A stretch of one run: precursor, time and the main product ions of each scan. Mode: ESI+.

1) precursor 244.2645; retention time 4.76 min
97.9869 (7), 103.0778 (7), 107.9233 (7), 147.1138 (8), 151.1073 (8), 152.0571 (8), 175.0668 (6), 185.1164 (8), 208.0510 (7), 210.0754 (7), 211.1510 (6), 226.1509 (7), 228.1285 (7), 244.2622 (100)

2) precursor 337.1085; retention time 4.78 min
135.1191 (6), 161.0944 (5), 161.1322 (5), 165.0933 (8), 165.1189 (5), 194.9745 (5), 219.1001 (5), 245.0763 (6), 301.2210 (5), 302.1327 (6), 309.1747 (6), 335.1826 (8), 335.2160 (13), 337.1035 (100)

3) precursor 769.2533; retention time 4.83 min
335.2173 (65), 336.2211 (14), 337.1041 (100), 338.1049 (25), 341.2028 (10), 359.0957 (9), 425.0827 (19), 426.0891 (9), 430.2490 (9), 455.1292 (46), 456.1357 (13), 554.7162 (10), 575.8592 (10), 737.9592 (9)

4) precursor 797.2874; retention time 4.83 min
106.0725 (7), 343.7265 (8), 365.1347 (100), 365.1908 (7), 365.2346 (7), 366.1380 (30), 366.1945 (8), 403.0942 (7), 425.0813 (8), 426.0809 (7), 455.1309 (29), 456.1262 (15), 544.6432 (8), 755.3925 (7)

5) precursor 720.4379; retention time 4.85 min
172.1409 (7), 177.1063 (9), 288.2879 (100), 289.1704 (8), 289.2911 (19), 403.1029 (52), 404.1005 (14), 405.1060 (8), 433.1501 (96), 434.1534 (16), 435.1485 (6), 455.1330 (9), 561.6121 (6), 718.9166 (6)

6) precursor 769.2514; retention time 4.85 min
129.0888 (9), 137.0973 (10), 141.0904 (9), 288.1773 (9), 335.2164 (46), 337.1035 (100), 337.2252 (14), 338.1073 (19), 341.2616 (12), 420.0054 (11), 425.0793 (18), 455.1282 (45), 456.1318 (18), 493.2716 (9)

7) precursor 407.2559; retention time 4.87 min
96.9938 (5), 101.0633 (5), 121.0371 (22), 129.0527 (5), 133.1023 (5), 208.1432 (6), 245.0745 (6), 307.1924 (5), 312.1465 (5), 353.2690 (10), 359.2356 (6), 390.2411 (8), 405.2229 (5), 407.2505 (100)

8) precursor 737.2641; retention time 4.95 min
131.0855 (14), 202.0584 (8), 274.0478 (8), 363.2118 (10), 365.0598 (21), 365.1344 (100), 365.1909 (12), 366.1348 (15), 368.1566 (10), 393.1611 (9), 395.1051 (30), 396.1075 (13), 427.2727 (9), 511.9868 (10)

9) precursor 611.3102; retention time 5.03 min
99.0428 (6), 112.0834 (10), 121.0959 (7), 144.0770 (6), 197.0678 (6), 243.1455 (6), 249.1437 (6), 263.0849 (5), 267.1567 (6), 365.1323 (7), 389.1901 (8), 458.2342 (6), 507.3016 (7), 611.3029 (100)

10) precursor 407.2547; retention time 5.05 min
93.0463 (9), 112.9016 (7), 113.0622 (8), 121.0405 (13), 153.1011 (8), 157.1211 (8), 239.1013 (7), 288.1471 (10), 298.1100 (8), 389.2423 (10), 389.8219 (10), 390.2484 (12), 398.3508 (7), 407.2533 (100)

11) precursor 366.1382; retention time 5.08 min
115.1135 (38), 119.0957 (38), 147.1140 (42), 150.9732 (47), 164.0808 (36), 184.9977 (49), 284.0879 (38), 326.0822 (56), 337.1788 (40), 347.0709 (38), 348.2526 (56), 349.2512 (42), 363.2069 (40), 366.1392 (100)

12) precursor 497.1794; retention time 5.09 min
121.1044 (8), 138.0112 (7), 185.1137 (8), 201.1606 (9), 225.1117 (8), 227.1297 (7), 265.2171 (8), 281.1363 (8), 295.1681 (7), 307.1537 (8), 321.1603 (11), 365.1300 (8), 424.4539 (9), 497.1728 (100)

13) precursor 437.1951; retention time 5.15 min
93.0462 (6), 107.0886 (6), 117.0670 (6), 121.0371 (6), 122.0406 (8), 125.0970 (6), 143.0811 (6), 150.0974 (6), 190.0780 (6), 268.9441 (7), 335.2247 (6), 417.2732 (9), 435.2802 (23), 437.1946 (100)

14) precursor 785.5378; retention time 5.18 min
268.2627 (100), 269.2660 (15), 371.3264 (94), 372.3292 (19)

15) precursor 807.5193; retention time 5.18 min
119.0835 (4), 126.0521 (5), 268.2620 (8), 290.2453 (4), 335.3005 (25), 390.8018 (5), 393.3069 (100), 394.3079 (33), 395.2474 (3), 395.3139 (4), 396.3262 (4), 415.2202 (5), 416.2246 (3), 437.1877 (9)

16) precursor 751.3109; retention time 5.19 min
107.0824 (6), 119.0874 (18), 142.9978 (6), 177.1074 (6), 212.1042 (5), 253.1656 (8), 281.1318 (6), 335.2150 (8), 416.2057 (10), 437.1928 (100), 438.1945 (53), 439.1961 (10), 467.8986 (6), 588.8809 (6)

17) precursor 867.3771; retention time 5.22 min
213.9628 (6), 263.1523 (6), 293.1828 (6), 372.3380 (6), 374.2279 (6), 437.1880 (9), 453.1657 (100), 454.1727 (27), 455.1635 (15), 455.2807 (6), 604.3524 (6), 647.0258 (7), 648.3464 (6), 772.9800 (6)

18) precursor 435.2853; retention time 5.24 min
107.0886 (7), 119.0832 (12), 120.0879 (14), 121.0359 (17), 135.0793 (10), 157.0947 (9), 281.1400 (8), 282.1443 (8), 358.1699 (8), 367.1772 (8), 416.2169 (14), 417.2754 (14), 433.2498 (11), 435.2805 (100)

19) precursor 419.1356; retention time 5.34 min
165.0556 (7), 169.0121 (9), 196.0198 (9), 199.0796 (7), 203.0659 (10), 283.1838 (9), 301.0590 (7), 347.0819 (7), 365.2406 (7), 375.9494 (7), 389.0866 (14), 399.1367 (7), 417.1866 (8), 419.1317 (100)

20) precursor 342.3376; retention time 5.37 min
105.0304 (15), 106.0295 (6), 131.9757 (6), 163.0742 (25), 191.1071 (6), 191.1868 (6), 240.2313 (9), 254.1104 (6), 269.1526 (7), 307.1850 (7), 325.1704 (6), 325.2029 (6), 340.1098 (7), 342.3350 (100)

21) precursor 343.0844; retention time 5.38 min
105.0314 (99), 139.1158 (12), 149.0594 (100), 150.0617 (19), 150.9814 (12), 163.0737 (71), 214.9851 (20), 240.2253 (20), 265.0116 (24), 267.0161 (32), 283.0229 (36), 285.0247 (34), 341.0811 (13), 343.0813 (91)

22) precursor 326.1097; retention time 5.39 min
105.0321 (23), 109.0999 (11), 149.0565 (40), 225.0579 (12), 263.2299 (19), 267.2684 (15), 280.2638 (14), 285.2754 (34), 286.2788 (17), 292.2174 (10), 293.0949 (11), 303.2761 (16), 309.2128 (10), 326.1052 (100)

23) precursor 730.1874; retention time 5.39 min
105.0314 (17), 149.0573 (51), 150.0607 (16), 197.0120 (44), 199.1643 (21), 215.0206 (14), 284.0686 (14), 416.0633 (73), 416.2727 (11), 417.0704 (32), 418.0625 (20), 434.0760 (100), 435.0766 (26), 436.0734 (21)

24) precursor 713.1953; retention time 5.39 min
105.0337 (13), 135.0793 (10), 143.0857 (9), 149.0582 (46), 160.9865 (16), 195.0742 (9), 269.0468 (9), 383.9124 (10), 395.2385 (10), 399.0737 (100), 400.0822 (26), 417.0858 (59), 418.0932 (10), 457.2763 (10)

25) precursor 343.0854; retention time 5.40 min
105.0327 (76), 149.0574 (100), 150.0630 (11), 163.0748 (43), 176.9994 (9), 214.9801 (9), 215.1264 (8), 265.0068 (15), 267.0131 (27), 282.0294 (9), 283.0228 (18), 285.0228 (8), 341.0842 (9), 343.0804 (74)

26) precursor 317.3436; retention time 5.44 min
105.0327 (20), 106.0351 (3), 149.0588 (100), 150.0635 (15), 235.2007 (5)

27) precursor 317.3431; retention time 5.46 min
105.0332 (32), 106.0358 (9), 107.0845 (5), 119.0892 (5), 139.1161 (5), 149.0588 (100), 150.0609 (14), 151.1124 (9), 212.0788 (6), 231.1235 (6), 243.1393 (5), 279.2285 (5), 279.2531 (5), 281.2500 (8)

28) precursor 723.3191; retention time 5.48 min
121.1024 (9), 125.0571 (9), 149.0422 (9), 215.1133 (11), 225.1631 (14), 323.1774 (9), 337.1037 (100), 338.1075 (36), 405.2212 (14), 409.1956 (37), 410.1842 (17), 577.3495 (9), 645.3083 (14), 687.4338 (14)

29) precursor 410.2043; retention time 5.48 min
108.9753 (14), 141.1141 (13), 151.1076 (13), 155.0804 (13), 169.0716 (11), 220.1374 (20), 233.0317 (12), 279.0837 (13), 328.1642 (11), 365.2218 (12), 389.1687 (12), 391.3267 (13), 403.1786 (14), 410.2014 (100)

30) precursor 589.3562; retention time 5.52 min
133.0858 (10), 152.0719 (9), 167.1047 (9), 208.9613 (8), 227.1231 (8), 269.9231 (10), 289.1424 (100), 290.1440 (18), 306.1654 (10), 385.2540 (8), 533.2800 (9), 540.3000 (9), 570.3373 (12), 587.4010 (8)

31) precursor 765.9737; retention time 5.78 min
102.0649 (10), 116.9357 (10), 133.0844 (14), 175.1036 (10), 227.1990 (49), 228.2020 (21), 365.1252 (21), 481.2682 (13), 721.3002 (11), 755.4907 (13), 756.4854 (11), 763.4941 (39), 763.9933 (26), 765.9675 (100)

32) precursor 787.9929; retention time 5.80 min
114.1023 (10), 133.0860 (18), 195.1215 (11), 227.2004 (100), 228.2022 (17), 261.1306 (11), 271.2310 (10), 291.1614 (14), 383.2611 (10), 500.7884 (10), 779.4724 (15), 785.3981 (13), 785.5099 (74), 786.0107 (37)

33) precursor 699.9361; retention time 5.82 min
133.0819 (30), 173.0916 (23), 227.1982 (99), 228.2030 (25), 229.2005 (24), 236.1344 (21), 243.1243 (22), 398.2194 (21), 481.2553 (23), 681.4202 (20), 689.4387 (27), 691.4077 (21), 697.4501 (100), 697.9467 (89)

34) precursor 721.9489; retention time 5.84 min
133.0842 (24), 227.1996 (100), 228.1976 (11), 251.1307 (14), 278.1509 (10), 534.5526 (9), 578.8214 (9), 680.8912 (22), 713.4421 (10), 714.4276 (18), 719.3757 (9), 719.4629 (43), 719.9728 (47), 721.9415 (87)

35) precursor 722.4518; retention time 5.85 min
133.0828 (37), 167.1073 (19), 213.1348 (12), 227.1298 (12), 227.2000 (100), 365.1378 (16), 367.7181 (14), 710.9484 (18), 713.4093 (20), 713.4430 (19), 719.4657 (74), 719.9720 (53), 720.4740 (25), 722.4417 (62)

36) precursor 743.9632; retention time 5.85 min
177.1118 (8), 227.1987 (100), 228.2014 (15), 415.2394 (9), 451.2806 (8), 472.1009 (8), 572.8957 (8), 702.8829 (8), 733.4750 (12), 736.4191 (8), 741.4783 (28), 741.9866 (28), 742.3918 (9), 743.9551 (39)

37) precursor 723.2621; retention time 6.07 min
125.0613 (4), 381.1078 (100), 382.1105 (18), 383.1085 (13), 705.4286 (4), 721.4683 (13)

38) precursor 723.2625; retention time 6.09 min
133.0973 (3), 163.0771 (7), 188.1013 (3), 227.2029 (6), 237.9863 (3), 255.2242 (3), 316.3154 (3), 380.1522 (5), 381.1073 (100), 382.1122 (24), 383.1081 (8), 384.1215 (8), 719.4492 (3), 721.4763 (6)

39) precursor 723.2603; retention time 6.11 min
191.0207 (6), 250.1329 (4), 379.1438 (6), 379.1884 (4), 381.1069 (100), 381.3187 (4), 382.1130 (27), 383.1059 (24), 384.1074 (7), 410.7343 (4), 416.0621 (4), 688.4028 (7), 721.4128 (5), 721.4691 (5)

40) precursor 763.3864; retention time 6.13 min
146.9793 (8), 163.0745 (5), 221.0490 (6), 321.1414 (6), 328.9566 (3), 365.1332 (21), 421.2305 (100), 422.2346 (24), 423.2351 (6), 427.1156 (6), 435.0836 (5), 436.0893 (7), 479.9608 (3), 760.2159 (4)

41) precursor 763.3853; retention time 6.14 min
146.9815 (4), 221.0527 (3), 321.1418 (5), 365.1331 (15), 366.1379 (4), 421.2300 (100), 422.2345 (22), 423.2361 (4)

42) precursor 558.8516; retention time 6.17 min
133.0824 (14), 227.1991 (100), 228.2039 (23), 365.1374 (11), 525.2764 (10), 547.8522 (29), 548.3697 (11), 548.8528 (12), 550.3336 (18), 550.8330 (13), 556.2295 (10), 556.3697 (58), 556.8687 (50), 558.8468 (73)

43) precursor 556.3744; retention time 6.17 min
99.0412 (20), 111.0416 (8), 117.0949 (9), 175.1404 (8), 221.1351 (8), 227.1986 (100), 228.2048 (29), 456.2735 (8), 458.7272 (8), 517.0690 (9), 547.8560 (25), 548.3561 (18), 548.8542 (20), 550.3276 (24)

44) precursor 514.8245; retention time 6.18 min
178.1132 (4), 183.1693 (5), 227.1987 (100), 228.2047 (16), 347.1671 (5), 503.8272 (33), 504.3311 (11), 504.8340 (12), 505.3326 (4), 506.3061 (26), 506.8046 (15), 512.3445 (58), 512.8459 (22), 514.8198 (62)

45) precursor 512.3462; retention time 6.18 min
109.1019 (8), 119.0848 (5), 133.0821 (5), 227.1994 (100), 228.2033 (14), 292.1498 (5), 503.8272 (41), 504.3253 (6), 504.8319 (5), 506.3058 (40), 506.8054 (15), 507.3087 (7), 507.8136 (6), 512.3419 (68)

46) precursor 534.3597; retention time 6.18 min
125.0593 (9), 227.1987 (100), 228.2043 (12), 384.7704 (6), 485.2196 (6), 514.5591 (6), 525.8421 (18), 526.3424 (17), 526.8487 (9), 527.3968 (7), 528.3152 (20), 528.8252 (8), 532.3870 (6), 534.3544 (69)

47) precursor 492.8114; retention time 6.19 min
227.1995 (100), 228.2033 (17), 393.1456 (4), 473.2989 (4), 477.3773 (4), 481.8159 (21), 482.3172 (19), 482.8153 (7), 484.2965 (18), 484.7914 (16), 485.7962 (5), 490.3282 (19), 490.8273 (16), 492.8053 (40)

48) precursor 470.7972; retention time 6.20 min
133.0843 (10), 227.1989 (100), 228.2008 (22), 343.2033 (7), 349.1815 (6), 459.8027 (21), 460.2949 (12), 460.8094 (6), 461.3090 (7), 462.2817 (27), 462.7813 (15), 468.3101 (17), 468.8191 (13), 470.7918 (30)

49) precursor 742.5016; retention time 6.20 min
179.1015 (4), 227.1238 (5), 227.1986 (100), 228.2038 (24), 292.2819 (4), 365.1328 (4), 377.1874 (6), 399.1732 (7), 483.3073 (5), 555.3111 (4), 725.4700 (19), 726.4678 (11), 740.9544 (4), 742.4948 (91)

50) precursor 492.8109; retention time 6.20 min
145.0904 (8), 227.1984 (100), 228.2043 (18), 437.3465 (12), 473.8086 (11), 481.8115 (12), 482.3224 (23), 482.8156 (9), 484.2948 (26), 484.7997 (13), 487.3193 (10), 490.3330 (42), 490.8356 (21), 492.8087 (68)

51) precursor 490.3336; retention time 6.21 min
132.1128 (11), 196.1031 (11), 227.1627 (9), 227.1997 (100), 228.2020 (21), 318.1816 (10), 409.1219 (11), 467.2834 (10), 471.3839 (10), 481.8143 (36), 482.3197 (36), 482.8150 (18), 484.7951 (17), 490.3297 (20)

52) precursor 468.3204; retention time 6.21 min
99.0442 (9), 197.1206 (10), 227.1989 (100), 279.1929 (9), 301.1911 (10), 364.1940 (10), 457.2170 (13), 459.8019 (42), 460.3049 (38), 460.8026 (13), 461.7985 (16), 462.2805 (40), 462.7849 (16), 468.3191 (20)

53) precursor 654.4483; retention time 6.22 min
95.0861 (5), 111.0425 (6), 133.0650 (4), 133.0833 (9), 160.1291 (5), 227.1990 (100), 228.2020 (16), 337.1025 (10), 459.2849 (4), 637.4145 (39), 638.4189 (19), 639.4227 (10), 651.3868 (5), 654.4403 (38)

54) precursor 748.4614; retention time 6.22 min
104.1097 (6), 227.2004 (6), 228.1994 (17), 297.2350 (13), 298.2387 (8), 377.1947 (20), 378.1914 (9), 399.1756 (11), 547.2755 (10), 548.2695 (10), 736.7544 (6), 744.4729 (6), 744.5087 (6), 748.4515 (100)

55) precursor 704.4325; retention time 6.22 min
105.0316 (10), 142.0790 (7), 228.1984 (7), 284.1878 (7), 295.1883 (7), 301.1480 (7), 332.2096 (8), 344.1575 (9), 365.1341 (41), 366.1432 (9), 459.2142 (7), 503.2267 (9), 622.0848 (7), 704.4260 (100)

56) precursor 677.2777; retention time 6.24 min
89.0623 (7), 102.0689 (6), 131.0909 (8), 149.1123 (7), 255.2293 (10), 263.1456 (7), 322.2086 (7), 335.1248 (13), 337.1023 (26), 360.2493 (7), 365.1342 (100), 366.1377 (25), 501.2778 (8), 675.3890 (8)

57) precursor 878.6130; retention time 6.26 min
199.1270 (10), 227.1992 (90), 228.2010 (24), 255.2272 (11), 262.1372 (9), 337.0797 (10), 353.1862 (10), 353.2157 (11), 395.9530 (11), 494.2252 (10), 683.3829 (21), 861.5718 (19), 863.6208 (11), 878.6061 (100)

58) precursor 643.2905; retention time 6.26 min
133.0810 (12), 161.0892 (8), 177.1073 (12), 178.1103 (13), 250.1107 (8), 275.1942 (8), 324.8549 (8), 335.1734 (9), 365.1345 (100), 366.1397 (18), 495.9815 (8), 596.3385 (9), 627.4622 (16), 628.4645 (10)

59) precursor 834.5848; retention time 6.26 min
177.1157 (12), 227.1984 (82), 228.2042 (19), 283.2549 (8), 377.2104 (7), 408.2357 (6), 479.2334 (6), 538.0190 (6), 817.5424 (12), 818.5585 (7), 829.8505 (7), 830.5402 (8), 831.5248 (8), 834.5790 (100)

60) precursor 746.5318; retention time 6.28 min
95.9957 (6), 105.0675 (6), 109.1039 (5), 149.0517 (6), 227.1984 (100), 228.2023 (30), 229.2140 (5), 255.2308 (7), 396.1193 (5), 706.3796 (6), 729.5038 (15), 731.4890 (8), 743.4630 (8), 746.5242 (80)

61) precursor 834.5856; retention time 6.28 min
158.0004 (8), 168.0956 (8), 175.0589 (9), 227.2001 (73), 228.2005 (24), 255.2267 (16), 276.1747 (8), 277.0907 (9), 283.2605 (10), 461.8669 (8), 489.2611 (9), 817.5540 (13), 832.5339 (12), 834.5741 (100)

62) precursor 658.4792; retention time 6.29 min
133.0854 (21), 157.1192 (25), 177.1104 (9), 215.1657 (9), 227.1999 (88), 228.2041 (21), 255.2290 (16), 331.2416 (8), 360.2970 (8), 639.4572 (7), 641.4442 (54), 642.4542 (10), 656.4865 (36), 658.4745 (100)

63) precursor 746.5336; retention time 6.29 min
130.0801 (8), 157.0822 (8), 227.1991 (91), 227.2348 (7), 228.2030 (9), 255.2313 (14), 283.2640 (11), 449.2895 (8), 563.3094 (8), 729.4995 (10), 742.4493 (9), 743.8043 (8), 744.4705 (8), 746.5287 (100)

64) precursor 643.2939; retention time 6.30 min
107.0516 (9), 157.1233 (15), 177.1069 (22), 227.1986 (51), 255.2272 (11), 301.1430 (12), 365.1339 (100), 366.1364 (50), 367.1183 (17), 367.1301 (22), 369.2257 (10), 628.4636 (12), 628.8981 (11), 637.9180 (10)

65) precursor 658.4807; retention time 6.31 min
157.1193 (28), 158.1236 (15), 215.1641 (9), 227.1991 (100), 228.2021 (38), 255.2315 (9), 359.2747 (10), 383.2038 (15), 619.3979 (10), 639.4641 (13), 640.4835 (10), 641.4436 (25), 656.4890 (51), 658.4758 (73)

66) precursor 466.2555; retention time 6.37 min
116.1159 (4), 124.0872 (5), 158.1529 (4), 172.1016 (4), 173.1491 (6), 202.0018 (4), 265.1555 (4), 273.9061 (4), 283.1707 (5), 298.1575 (4), 385.2903 (100), 386.2940 (34), 451.3569 (16), 452.3606 (5)

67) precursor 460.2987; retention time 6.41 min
133.0806 (10), 147.1161 (7), 179.9538 (7), 184.9325 (8), 192.9557 (7), 195.1195 (15), 238.1303 (9), 258.2407 (8), 273.1794 (7), 315.1802 (8), 363.3080 (100), 364.3163 (17), 365.3109 (7), 380.3318 (11)

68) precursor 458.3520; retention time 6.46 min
103.0516 (12), 133.0886 (9), 161.1297 (9), 209.1185 (9), 215.1423 (11), 227.1258 (11), 291.2349 (12), 315.1777 (100), 316.1812 (13), 426.3528 (8), 441.3170 (35), 442.3172 (11), 445.2235 (10), 456.3329 (9)

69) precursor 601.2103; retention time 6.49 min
105.0352 (4), 127.0704 (4), 133.0834 (6), 199.1214 (5), 233.0760 (4), 254.1421 (4), 265.1620 (6), 287.1485 (4), 308.2697 (4), 351.1790 (4), 505.3016 (4), 589.9032 (5), 599.4645 (5), 601.2028 (100)

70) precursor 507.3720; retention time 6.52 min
133.0859 (12), 414.7613 (9), 417.2417 (8), 424.3570 (21), 425.3660 (16), 429.3167 (100), 430.3199 (37), 498.8552 (42), 499.3552 (32), 499.8660 (14), 501.3346 (19), 505.3045 (9), 505.8617 (17), 507.3655 (76)

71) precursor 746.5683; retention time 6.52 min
227.1224 (10), 234.1102 (7), 237.1682 (7), 261.1598 (8), 287.1588 (7), 315.2839 (8), 349.8727 (7), 473.1988 (7), 483.3748 (20), 484.3637 (14), 489.3933 (7), 729.5312 (14), 730.5169 (8), 746.5629 (100)

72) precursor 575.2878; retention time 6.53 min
105.0338 (3), 149.0581 (7), 163.0728 (5), 193.0821 (4), 239.0824 (2), 265.1004 (3), 283.1580 (3), 455.3318 (5), 471.3297 (4), 472.3260 (2), 473.3285 (3), 496.4203 (4), 573.3893 (3), 575.2816 (100)

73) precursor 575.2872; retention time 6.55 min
133.0836 (5), 163.0732 (8), 179.1256 (5), 257.2468 (6), 327.1991 (6), 337.1030 (9), 338.1250 (5), 353.1681 (5), 456.3495 (5), 496.4141 (7), 555.4158 (5), 573.2662 (6), 573.3981 (5), 575.2839 (100)

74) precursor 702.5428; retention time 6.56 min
108.0847 (6), 131.0684 (6), 225.1239 (7), 227.2379 (8), 240.0429 (7), 315.2861 (5), 316.2980 (7), 365.1292 (12), 397.2681 (6), 544.3609 (5), 670.4111 (6), 685.5065 (12), 686.5059 (11), 702.5331 (100)

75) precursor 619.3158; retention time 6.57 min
142.9389 (4), 195.0585 (4), 221.0781 (3), 239.0845 (6), 283.1171 (3), 363.2487 (3), 499.3625 (12), 500.3656 (4), 515.3541 (3), 539.3389 (3), 539.4233 (4), 598.4512 (4), 617.4169 (3), 619.3093 (100)

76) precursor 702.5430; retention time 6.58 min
137.0858 (7), 146.0957 (7), 177.1125 (17), 199.1246 (7), 243.1548 (6), 283.2606 (7), 315.2865 (7), 597.1943 (7), 619.3135 (11), 670.4421 (8), 685.5063 (11), 686.5131 (11), 695.4806 (7), 702.5391 (100)

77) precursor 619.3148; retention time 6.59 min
142.9360 (4), 177.1096 (5), 178.1157 (4), 213.2218 (7), 239.0802 (6), 265.1604 (7), 350.2632 (4), 499.3596 (6), 539.4170 (4), 540.4182 (9), 599.4617 (7), 615.4875 (7), 617.2946 (4), 619.3091 (100)

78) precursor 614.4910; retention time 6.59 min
131.0683 (12), 133.0858 (12), 177.1113 (16), 221.1342 (10), 233.0668 (10), 251.0928 (7), 277.0941 (8), 283.2596 (10), 337.0970 (15), 539.4268 (8), 597.4561 (32), 598.4592 (13), 599.4664 (8), 614.4827 (100)

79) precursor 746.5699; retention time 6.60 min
127.0906 (5), 135.0910 (5), 199.1243 (4), 265.1581 (4), 354.9597 (4), 672.7188 (4), 678.6464 (4), 715.8806 (4), 729.5419 (4), 731.5272 (4), 735.7952 (5), 741.9677 (4), 744.7369 (5), 746.5626 (100)

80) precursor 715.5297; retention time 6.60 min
133.0853 (22), 157.1231 (21), 177.1118 (47), 213.2224 (24), 215.1633 (29), 255.2325 (21), 257.2464 (20), 273.1987 (20), 283.2615 (27), 301.2743 (18), 397.2598 (21), 490.5418 (20), 698.5191 (20), 715.5360 (100)

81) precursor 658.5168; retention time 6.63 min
133.0852 (36), 141.1131 (31), 177.1126 (62), 184.2197 (29), 207.0485 (38), 221.1355 (47), 309.1953 (32), 311.1983 (30), 543.3909 (38), 553.4319 (45), 561.3967 (95), 562.4010 (71), 641.4803 (100), 642.4852 (95)

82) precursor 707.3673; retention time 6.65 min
195.0572 (29), 283.2624 (18), 284.2662 (12), 349.1700 (14), 365.1365 (35), 587.4092 (44), 588.4164 (12), 606.4268 (13), 607.4307 (15), 627.4614 (39), 703.5378 (16), 704.5385 (15), 705.5538 (11), 707.3591 (100)

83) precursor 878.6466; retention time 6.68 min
133.0865 (10), 205.0052 (6), 275.1875 (7), 283.2619 (10), 357.9059 (6), 397.2951 (7), 413.2098 (6), 435.2407 (6), 763.5146 (7), 781.5292 (24), 782.5401 (11), 862.5958 (7), 873.5315 (8), 878.6406 (100)

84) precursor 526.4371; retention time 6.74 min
133.0830 (18), 177.1101 (23), 221.1391 (11), 255.2311 (12), 283.1717 (19), 309.1863 (15), 327.2002 (91), 328.2011 (23), 329.2110 (10), 465.3731 (9), 509.4029 (100), 510.4105 (42), 511.4118 (13), 526.4293 (95)

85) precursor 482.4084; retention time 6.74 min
117.0907 (8), 133.0842 (15), 177.1110 (23), 183.2085 (7), 191.0605 (7), 240.2306 (8), 283.1729 (71), 284.1774 (13), 315.2955 (9), 344.7042 (8), 420.1153 (8), 465.3763 (100), 466.3752 (8), 467.3961 (10)

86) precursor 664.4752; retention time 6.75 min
115.0772 (11), 173.0263 (11), 283.2631 (42), 284.2640 (13), 287.1369 (10), 292.1361 (10), 314.1834 (10), 325.2005 (11), 365.1282 (12), 397.9101 (12), 494.8137 (10), 551.3408 (11), 660.5102 (11), 664.4708 (100)

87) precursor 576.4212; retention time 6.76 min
107.0762 (14), 178.1131 (12), 199.1236 (14), 232.1340 (14), 239.2372 (17), 255.2301 (37), 256.2416 (18), 272.1455 (13), 283.2602 (66), 296.9300 (13), 307.1783 (14), 573.3886 (20), 574.3861 (15), 576.4137 (100)

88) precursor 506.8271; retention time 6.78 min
133.0814 (11), 177.1095 (12), 255.2296 (100), 256.2345 (27), 283.2571 (10), 327.1986 (17), 401.2681 (10), 495.8357 (28), 496.3287 (14), 498.3092 (47), 498.8171 (22), 504.3456 (37), 504.8542 (15), 506.8230 (61)

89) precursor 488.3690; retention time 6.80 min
105.0329 (55), 125.0948 (38), 165.1239 (45), 196.1254 (43), 197.0984 (52), 199.1482 (50), 228.1227 (54), 239.1471 (80), 252.1304 (43), 255.2324 (100), 257.1813 (41), 281.1631 (39), 365.7915 (38), 465.2015 (46)

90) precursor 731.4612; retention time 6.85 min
133.0859 (13), 174.1397 (7), 239.1504 (10), 255.2255 (7), 256.2307 (8), 283.2624 (35), 284.2603 (9), 331.1798 (7), 525.3110 (11), 719.4479 (8), 720.4604 (10), 727.5078 (7), 728.9665 (13), 731.4570 (100)

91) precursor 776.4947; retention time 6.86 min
142.0864 (14), 157.1272 (28), 283.2610 (100), 284.2690 (19), 602.8875 (14), 730.9503 (16), 772.4909 (17), 772.5728 (35), 772.9919 (37), 773.5004 (31), 773.5783 (81), 774.4700 (91), 774.5761 (45), 774.9714 (78)

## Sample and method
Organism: Homo sapiens
Instrument: maXis
Preparation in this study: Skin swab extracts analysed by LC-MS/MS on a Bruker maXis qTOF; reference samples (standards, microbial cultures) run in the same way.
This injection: material: skin swab
Study: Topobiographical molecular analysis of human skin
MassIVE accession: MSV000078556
